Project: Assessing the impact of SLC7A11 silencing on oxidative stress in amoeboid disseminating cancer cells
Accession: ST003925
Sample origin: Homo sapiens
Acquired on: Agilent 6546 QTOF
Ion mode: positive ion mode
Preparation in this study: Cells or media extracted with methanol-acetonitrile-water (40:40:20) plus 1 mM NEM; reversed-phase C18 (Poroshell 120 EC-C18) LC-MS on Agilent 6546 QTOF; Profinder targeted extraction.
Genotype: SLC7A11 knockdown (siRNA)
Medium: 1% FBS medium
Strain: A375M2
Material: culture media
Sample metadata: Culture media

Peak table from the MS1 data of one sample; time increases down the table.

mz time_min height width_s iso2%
771.125 8.95 6.7e3 6 -
151.121 8.95 6.5e3 6 -
727.154 8.95 6.5e3 6 -
683.187 8.95 6.4e3 6 91
1579.613 8.95 6.3e3 4 -
440.857 8.95 6.3e3 9 -
1315.509 8.95 6.1e3 4 61
1051.403 8.95 6.0e3 6 -
124.074 8.96 4.8e4 8 -
141.064 8.96 4.4e4 8 -
179.116 8.96 2.3e4 8 -
633.003 8.96 2.0e4 9 -
441.063 8.96 2.0e4 8 -
169.095 8.96 2.0e4 8 -
737.112 8.96 1.3e4 8 -
225.121 8.96 1.2e4 8 -
803.275 8.96 1.1e4 6 -
396.894 8.96 9.7e3 23 -
913.073 8.96 9.4e3 7 -
152.069 8.96 9.4e3 8 -
676.965 8.96 9.2e3 9 -
128.069 8.96 8.3e3 8 -
1001.213 8.96 7.9e3 6 -
197.430 8.96 7.8e3 7 -
127.122 8.96 7.5e3 8 -
561.158 8.96 7.2e3 6 -
142.085 8.96 6.8e3 8 -
193.063 8.96 6.3e3 8 -
494.988 8.98 1.6e4 10 -
411.035 8.98 6.9e3 9 -
670.949 8.98 6.4e3 9 -
457.201 9.00 8.6e3 4 -
349.064 9.00 7.1e3 11 -
171.111 9.01 9.6e3 5 -
361.134 9.01 8.9e3 5 -
435.219 9.01 6.7e3 4 -
428.825 9.03 1.5e4 7 -
198.939 9.03 1.2e4 8 22
119.015 9.03 1.0e4 9 -
298.162 9.03 8.5e3 4 -
252.863 9.03 8.3e3 10 -
339.152 9.03 6.5e3 6 -
158.959 9.05 4.1e4 8 -
236.898 9.05 2.9e4 7 -
176.969 9.05 2.8e4 8 -
116.940 9.05 2.2e4 7 -
102.924 9.05 2.1e4 7 -
245.056 9.05 1.3e4 7 -
199.051 9.05 1.3e4 6 -
223.139 9.05 1.2e4 6 -
180.928 9.05 1.1e4 8 -
298.867 9.05 1.1e4 6 -
117.930 9.05 9.3e3 6 -
218.938 9.05 7.9e3 7 -
258.880 9.05 6.1e3 9 -
393.971 9.05 6.0e3 5 -
109.942 9.05 6.0e3 7 -
164.984 9.06 2.2e4 5 -
140.948 9.06 7.7e3 6 -
218.887 9.06 6.9e3 13 -
190.105 9.06 6.2e3 6 -
120.080 9.08 2.3e4 28 -
202.922 9.10 1.2e4 22 -
295.093 9.10 1.0e4 5 -
279.117 9.10 7.8e3 6 -
339.083 9.11 3.5e4 10 -
395.920 9.11 2.5e4 9 -
323.106 9.11 1.1e4 10 -
134.096 9.11 1.0e4 6 -
704.007 9.11 9.8e3 6 -
244.151 9.11 8.0e3 6 -
732.013 9.11 7.3e3 5 -
671.109 9.11 7.1e3 6 -
336.051 9.11 6.8e3 4 -
572.992 9.11 6.1e3 5 -
560.958 9.11 6.0e3 6 -
360.163 9.11 6.0e3 6 -
331.073 9.13 3.7e4 7 20
699.165 9.13 3.1e4 7 -
683.144 9.13 2.9e4 5 -
512.088 9.13 2.8e4 6 -
401.937 9.13 2.6e4 6 -
204.001 9.13 2.1e4 7 -
523.005 9.13 2.0e4 7 -
385.971 9.13 2.0e4 7 -
144.038 9.13 1.9e4 7 -
496.111 9.13 1.9e4 6 -
265.101 9.13 1.9e4 7 -
242.915 9.13 1.9e4 9 -
128.001 9.13 1.9e4 11 -
544.993 9.13 1.8e4 6 -
127.064 9.13 1.8e4 19 -
682.034 9.13 1.7e4 6 -
331.084 9.13 1.6e4 7 -
182.019 9.13 1.5e4 9 -
566.975 9.13 1.5e4 6 -
677.127 9.13 1.5e4 6 -
452.147 9.13 1.3e4 7 25
428.151 9.13 1.3e4 6 -
599.880 9.13 1.3e4 5 -
